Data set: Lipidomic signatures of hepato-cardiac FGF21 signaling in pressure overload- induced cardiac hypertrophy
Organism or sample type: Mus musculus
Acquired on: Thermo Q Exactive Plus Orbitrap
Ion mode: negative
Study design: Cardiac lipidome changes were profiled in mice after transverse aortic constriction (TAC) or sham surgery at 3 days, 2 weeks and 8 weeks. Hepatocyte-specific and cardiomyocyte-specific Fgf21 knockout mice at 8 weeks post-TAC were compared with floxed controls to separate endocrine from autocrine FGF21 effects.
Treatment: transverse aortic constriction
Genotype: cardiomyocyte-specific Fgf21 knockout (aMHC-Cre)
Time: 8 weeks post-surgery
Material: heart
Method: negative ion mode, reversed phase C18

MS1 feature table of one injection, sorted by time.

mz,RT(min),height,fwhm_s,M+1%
401.043,7.67,6.1e4,3,-
202.939,7.69,4.3e5,52,-
1027.523,7.69,2.5e5,19,-
178.887,7.69,1.6e5,21,-
561.037,7.69,7.9e4,25,-
369.036,7.69,6.7e4,17,-
201.940,7.70,4.2e5,52,-
864.613,7.70,1.8e5,6,34
236.930,7.70,1.7e5,47,-
180.972,7.70,1.3e5,9,-
405.017,7.70,8.6e4,20,-
258.007,7.70,7.8e4,4,-
230.931,7.70,7.6e4,20,-
451.039,7.70,7.0e4,24,-
238.932,7.70,7.0e4,20,-
315.008,7.70,6.5e4,17,-
196.878,7.70,6.0e4,14,-
154.973,7.72,9.5e4,12,-
174.887,7.72,7.5e4,8,-
189.888,7.73,4.2e5,9,-
219.878,7.73,3.7e5,9,-
157.884,7.73,3.1e5,9,-
160.885,7.73,3.0e5,9,-
200.939,7.73,2.8e5,50,-
224.880,7.73,2.0e5,8,-
234.929,7.73,1.3e5,19,-
232.929,7.73,7.5e4,10,-
159.884,7.75,4.3e5,21,-
216.879,7.75,3.3e5,7,-
220.877,7.75,3.0e5,22,-
206.942,7.75,2.6e5,22,-
1028.523,7.75,2.0e5,13,-
672.498,7.75,1.9e5,6,-
176.886,7.75,1.5e5,12,-
283.264,7.75,1.3e5,8,-
175.888,7.75,1.2e5,15,-
172.888,7.75,1.2e5,26,-
177.888,7.75,7.9e4,8,-
483.046,7.75,6.0e4,32,-
218.877,7.76,2.3e5,8,-
221.878,7.76,2.0e5,12,-
206.972,7.76,1.6e5,4,-
877.742,7.76,1.3e5,8,-
178.977,7.76,1.2e5,8,-
327.233,7.76,1.2e5,11,-
174.076,7.76,9.5e4,6,-
665.044,7.76,6.2e4,9,-
992.569,7.78,4.2e5,15,58
862.562,7.78,1.9e5,9,41
790.588,7.78,1.7e5,12,-
180.889,7.78,1.0e5,10,-
415.021,7.78,9.7e4,9,-
947.581,7.78,8.5e4,18,-
171.019,7.78,6.7e4,69,-
163.886,7.79,2.4e5,26,-
870.447,7.79,1.4e5,7,-
870.565,7.80,2.2e5,9,64
897.393,7.80,2.0e5,5,-
906.614,7.81,2.6e5,10,-
838.433,7.81,2.5e5,6,-
818.545,7.81,2.0e5,7,71
1026.523,7.81,1.9e5,16,-
946.580,7.81,1.6e5,15,-
243.077,7.81,1.4e5,28,-
715.565,7.81,9.5e4,8,-
185.002,7.81,7.2e4,8,-
230.987,7.81,6.2e4,7,-
898.394,7.82,2.4e5,4,75
871.445,7.82,1.7e5,10,-
170.986,7.82,1.2e5,45,-
900.393,7.84,3.0e5,10,47
611.034,7.84,9.7e4,27,-
289.012,7.84,7.8e4,37,-
609.038,7.84,7.4e4,19,-
593.044,7.85,6.6e4,34,-
792.546,7.86,4.3e5,10,22
927.414,7.86,1.6e5,7,-
221.118,7.86,7.9e4,4,-
547.021,7.86,7.2e4,25,-
455.014,7.86,7.0e4,28,-
709.647,7.86,6.6e4,12,-
728.525,7.88,9.1e4,8,-
177.859,7.88,9.0e4,7,-
529.031,7.88,8.4e4,14,-
297.146,7.88,6.2e4,28,-
284.998,7.88,6.0e4,20,-
924.411,7.89,3.4e5,8,80
920.411,7.89,2.1e5,7,39
928.412,7.89,1.8e5,8,-
180.858,7.89,1.6e5,8,-
355.020,7.89,1.2e5,34,-
188.997,7.89,1.2e5,12,-
178.858,7.89,1.0e5,11,-
174.860,7.89,8.4e4,12,-
339.008,7.89,8.4e4,11,-
387.027,7.89,7.8e4,14,-
333.018,7.89,7.5e4,17,-
625.050,7.89,7.2e4,30,-
212.997,7.89,7.1e4,27,-
363.009,7.89,7.0e4,7,-
589.032,7.89,6.5e4,23,-
427.041,7.89,6.4e4,6,-
230.988,7.89,6.3e4,11,-
926.411,7.90,3.8e5,7,-
923.411,7.90,2.7e5,8,-
864.450,7.90,2.7e5,8,65
214.993,7.90,8.2e4,37,-
433.012,7.90,8.2e4,15,-
860.455,7.90,7.6e4,5,-
353.025,7.90,7.0e4,33,-
176.858,7.90,6.7e4,6,-
509.044,7.90,6.2e4,11,-
833.759,7.92,3.1e5,10,-
1482.091,7.92,2.6e5,7,59
726.646,7.92,1.1e5,9,-
896.460,7.92,1.0e5,10,-
247.000,7.92,9.9e4,40,-
802.562,7.92,9.8e4,30,-
415.021,7.92,9.5e4,15,-
235.108,7.92,7.6e4,27,-
597.018,7.92,7.5e4,33,-
519.027,7.92,6.8e4,30,-
429.037,7.92,6.7e4,24,-
517.031,7.92,6.5e4,16,-
718.541,7.93,3.9e5,9,39
836.581,7.93,2.8e5,12,62
927.491,7.93,1.5e5,9,55
186.998,7.93,1.1e5,31,-
340.204,7.93,9.1e4,33,-
846.548,7.93,7.6e4,7,-
505.012,7.93,6.8e4,12,-
613.030,7.93,6.6e4,9,-
551.033,7.93,6.5e4,9,-
423.008,7.93,6.2e4,4,-
897.458,7.95,2.8e5,10,54
251.140,7.95,6.6e4,29,-
255.233,7.97,8.8e4,16,-
926.492,7.97,8.8e4,12,-
401.006,7.97,8.0e4,17,-
273.017,7.97,8.0e4,56,-
814.598,7.98,2.6e5,11,52
892.538,7.98,1.7e5,9,69
795.551,7.98,1.6e5,18,55
768.532,7.98,1.1e5,11,-
451.039,7.98,7.4e4,36,-
235.930,7.98,6.1e4,30,-
158.892,8.00,3.6e5,29,-
850.597,8.00,1.4e5,8,45
860.591,8.00,1.4e5,31,32
218.988,8.00,1.1e5,30,-
832.753,8.00,8.3e4,11,-
561.037,8.00,7.9e4,33,-
839.619,8.00,7.8e4,33,80
543.046,8.00,7.4e4,25,-
465.018,8.00,7.3e4,30,-
419.033,8.00,6.9e4,60,-
485.024,8.00,6.3e4,23,-
219.004,8.00,6.1e4,25,-
172.097,8.01,3.6e5,34,-
812.582,8.01,1.1e5,10,53
351.009,8.01,8.9e4,21,-
226.994,8.01,7.6e4,33,-
341.858,8.01,7.0e4,13,-
181.086,8.01,6.9e4,15,-
599.035,8.01,6.3e4,7,-
383.015,8.02,9.3e4,8,-
262.995,8.02,8.4e4,23,-
154.973,8.02,6.5e4,18,-
483.009,8.02,6.2e4,11,-
337.030,8.03,8.4e4,25,-
192.988,8.04,8.5e4,34,-
349.013,8.04,7.4e4,15,-
511.040,8.04,7.2e4,28,-
369.000,8.04,7.0e4,19,-
371.015,8.04,7.0e4,33,-
389.006,8.04,6.6e4,17,-
222.999,8.04,6.4e4,36,-
177.888,8.04,6.4e4,21,-
340.860,8.04,6.2e4,9,-
212.997,8.06,7.0e4,7,-
342.855,8.06,6.2e4,19,-
291.007,8.07,1.0e5,15,-
221.129,8.07,9.8e4,29,-
204.989,8.07,9.5e4,25,-
373.011,8.07,9.3e4,56,-
437.023,8.07,7.8e4,32,-
874.470,8.08,9.5e4,9,54
300.992,8.08,6.8e4,15,-
203.940,8.09,2.6e5,54,-
164.888,8.09,1.3e5,30,-
162.887,8.09,9.5e4,22,-
234.999,8.09,7.9e4,54,-
283.001,8.09,7.6e4,33,-
397.031,8.09,7.2e4,29,-
321.018,8.09,6.8e4,26,-
232.929,8.09,6.0e4,20,-
822.570,8.10,1.3e5,16,-
193.926,8.10,8.3e4,29,-
298.156,8.10,7.5e4,32,-
308.998,8.10,6.3e4,16,-
